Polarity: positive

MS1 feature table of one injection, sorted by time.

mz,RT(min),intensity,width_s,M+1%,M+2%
711.645,15.52,1.1e1,3,-,-
632.625,15.53,4.7e1,7,-,-
245.885,15.53,4.6e1,10,-,-
595.594,15.53,3.8e1,3,-,-
646.626,15.53,3.7e1,10,58,-
609.625,15.53,3.0e1,3,-,-
541.562,15.53,2.5e1,6,-,-
656.605,15.53,2.3e1,3,-,-
702.689,15.53,2.1e1,9,-,-
244.891,15.53,2.0e1,4,-,-
109.522,15.53,8.1e0,6,-,-
568.581,15.53,5.1e1,11,-,-
567.572,15.53,3.0e1,6,-,-
571.500,15.53,1.2e1,4,-,-
622.638,15.54,5.0e1,8,-,-
633.621,15.54,2.5e1,6,-,-
714.707,15.54,2.1e1,5,-,-
628.591,15.55,3.3e1,8,-,-
603.572,15.55,2.7e1,8,-,-
534.509,15.56,4.6e1,16,-,-
662.665,15.56,3.5e1,5,-,-
690.702,15.56,2.3e1,5,-,-
470.482,15.56,2.0e1,4,-,-
156.991,15.56,1.8e1,13,-,-
531.462,15.56,8.0e0,4,-,-
507.274,15.57,5.2e1,14,-,-
660.645,15.57,4.2e1,8,-,-
632.611,15.57,3.7e1,4,-,-
542.572,15.57,1.8e1,9,-,-
573.530,15.57,1.8e1,5,-,-
565.551,15.58,3.7e1,9,-,-
619.614,15.58,3.5e1,4,-,-
494.480,15.58,3.3e1,7,-,-
652.677,15.58,3.3e1,6,-,-
635.624,15.58,3.2e1,9,-,-
665.687,15.58,2.6e1,6,-,-
597.622,15.58,2.2e1,7,-,-
716.709,15.58,1.7e1,4,-,-
415.323,15.58,1.3e1,4,-,-
602.571,15.58,4.7e1,9,-,-
546.503,15.58,3.6e1,8,-,-
637.640,15.58,2.7e1,3,-,-
587.536,15.58,2.5e1,4,-,-
511.519,15.58,2.4e1,4,-,-
625.649,15.58,2.3e1,7,-,-
102.090,15.58,1.9e1,4,-,-
507.486,15.58,1.9e1,2,-,-
313.904,15.58,1.8e1,3,-,-
493.452,15.58,1.2e1,4,-,-
524.521,15.59,5.4e1,11,-,-
512.520,15.59,4.2e1,17,39,-
553.566,15.59,3.1e1,4,-,-
631.608,15.59,2.8e1,7,-,-
677.680,15.59,2.7e1,5,-,-
700.656,15.59,2.6e1,5,-,-
385.297,15.59,1.3e1,4,-,-
407.336,15.60,4.6e1,5,-,-
648.658,15.60,4.5e1,5,-,-
607.609,15.60,3.5e1,4,-,-
678.695,15.60,2.6e1,7,-,-
558.509,15.60,2.4e1,3,-,-
684.660,15.60,1.9e1,4,-,-
700.680,15.60,1.8e1,4,-,-
495.482,15.60,1.6e1,3,-,-
640.579,15.60,1.2e1,5,-,-
638.664,15.61,3.6e1,3,-,-
453.784,15.61,2.7e1,6,-,-
575.520,15.61,2.5e1,6,-,-
468.450,15.61,1.9e1,3,-,-
663.674,15.62,2.6e1,3,-,-
556.594,15.62,2.4e1,10,-,-
551.537,15.63,4.2e1,10,-,-
102.131,15.63,2.0e1,15,-,-
712.699,15.63,1.7e1,4,-,-
548.529,15.64,5.1e1,8,-,-
526.537,15.64,4.9e1,2,-,-
650.666,15.64,4.3e1,5,-,-
115.969,15.64,4.1e1,13,-,-
586.544,15.64,3.5e1,11,-,-
523.505,15.64,2.5e1,5,-,-
640.600,15.64,2.0e1,6,-,-
571.606,15.64,9.1e0,4,-,-
223.996,15.64,3.9e1,10,-,-
674.665,15.64,3.0e1,6,-,-
584.623,15.64,2.0e1,7,-,-
454.439,15.64,1.2e1,5,-,-
653.549,15.64,9.1e0,4,-,-
186.984,15.65,4.8e1,9,-,-
563.541,15.65,3.4e1,17,-,-
575.541,15.65,3.1e1,4,-,-
453.793,15.65,2.5e1,10,-,-
688.686,15.66,3.5e1,4,-,-
167.989,15.66,1.2e1,4,-,-
697.642,15.66,1.2e1,4,-,-
478.450,15.66,8.8e0,4,-,-
624.642,15.67,4.6e1,16,-,-
574.536,15.67,4.2e1,21,-,-
628.595,15.67,3.7e1,3,-,-
601.558,15.67,2.6e1,4,-,-
670.612,15.67,1.8e1,6,-,-
559.483,15.67,1.5e1,5,-,-
385.349,15.68,5.1e1,5,-,-
101.510,15.68,3.3e1,19,-,-
652.691,15.68,2.7e1,3,-,-
528.533,15.68,2.0e1,5,-,-
443.347,15.68,1.1e1,3,-,-
690.698,15.69,2.6e1,4,-,-
657.596,15.69,1.9e1,4,-,-
241.890,15.69,1.3e1,5,-,-
604.590,15.69,5.4e1,4,-,-
526.531,15.69,4.1e1,4,-,-
658.631,15.69,4.1e1,12,-,-
593.585,15.69,3.8e1,6,-,-
567.570,15.69,3.6e1,6,-,-
115.965,15.69,3.3e1,7,-,-
284.914,15.69,3.2e1,8,-,-
702.691,15.69,2.4e1,3,-,-
100.112,15.69,8.1e0,3,-,-
553.553,15.70,4.1e1,9,-,-
642.602,15.70,3.2e1,4,-,-
716.725,15.70,2.0e1,5,-,-
117.964,15.70,1.6e1,4,-,-
482.388,15.70,1.2e1,5,-,-
637.638,15.71,2.9e1,4,-,-
500.511,15.71,2.3e1,5,-,-
497.502,15.71,2.0e1,9,-,-
664.677,15.72,4.5e1,12,-,-
607.610,15.72,3.5e1,4,-,-
101.008,15.72,1.8e1,4,-,-
489.339,15.72,1.1e1,5,-,-
738.668,15.72,1.1e1,5,-,-
557.472,15.72,9.1e0,4,-,-
588.552,15.73,5.2e1,20,-,-
520.489,15.73,4.3e1,25,-,-
679.692,15.73,1.7e1,2,-,-
380.343,15.73,1.4e1,9,-,-
632.619,15.74,5.0e1,11,-,-
186.987,15.74,3.8e1,11,-,-
506.478,15.74,2.7e1,18,-,-
649.641,15.74,2.7e1,5,-,-
728.701,15.74,1.8e1,6,-,-
511.507,15.74,1.8e1,5,-,-
146.983,15.75,3.5e1,29,-,-
591.570,15.75,3.4e1,11,-,-
635.636,15.75,2.9e1,4,-,-
670.631,15.75,2.8e1,7,-,-
661.641,15.75,2.8e1,4,-,-
597.620,15.75,2.7e1,8,-,-
675.655,15.75,2.2e1,7,-,-
286.917,15.75,1.6e1,5,-,-
102.094,15.75,1.4e1,3,-,-
137.965,15.75,1.2e1,6,-,-
185.991,15.75,1.1e1,3,-,-
336.326,15.75,1.0e1,4,-,-
588.563,15.75,4.9e1,4,-,-
660.645,15.75,4.1e1,6,-,-
672.645,15.75,3.8e1,11,-,-
512.526,15.75,3.5e1,4,-,-
145.956,15.75,3.4e1,11,-,-
688.681,15.75,3.0e1,4,58,-
170.103,15.75,1.1e1,4,-,-
124.088,15.75,8.1e0,6,-,-
548.528,15.76,5.0e1,5,-,-
508.490,15.76,3.8e1,8,-,-
245.883,15.76,3.0e1,4,-,-
665.683,15.76,2.6e1,8,-,-
244.892,15.76,2.0e1,4,-,-
521.494,15.77,3.0e1,6,-,-
495.479,15.77,1.9e1,6,-,-
693.703,15.77,1.3e1,6,-,-
630.604,15.78,5.4e1,13,-,-
648.648,15.78,5.1e1,10,-,-
616.594,15.78,4.9e1,4,-,-
522.517,15.78,4.8e1,7,-,-
593.588,15.78,4.8e1,4,-,-
510.503,15.78,4.7e1,28,-,-
614.564,15.78,4.2e1,6,-,-
542.567,15.78,2.8e1,6,-,-
587.532,15.78,2.8e1,8,-,-
715.193,15.78,2.4e1,6,-,-
716.720,15.78,2.1e1,3,-,-
472.485,15.78,1.4e1,5,-,-
100.968,15.78,1.2e1,4,-,-
602.569,15.79,5.4e1,14,-,-
607.597,15.79,4.5e1,11,-,-
595.602,15.79,3.6e1,13,-,-
617.582,15.79,3.3e1,13,-,-
651.677,15.79,2.5e1,2,-,-
484.490,15.79,2.3e1,5,-,-
574.540,15.80,5.1e1,16,-,-
633.622,15.80,3.9e1,7,-,-
560.533,15.80,3.9e1,5,-,-
520.484,15.80,3.3e1,5,-,-
645.616,15.80,2.9e1,6,-,-
354.193,15.80,2.8e1,3,-,-
396.224,15.80,2.5e1,5,-,-
533.486,15.80,1.8e1,7,-,-
102.129,15.80,1.6e1,6,-,-
499.511,15.80,1.4e1,3,-,-
141.988,15.80,5.5e1,5,-,-
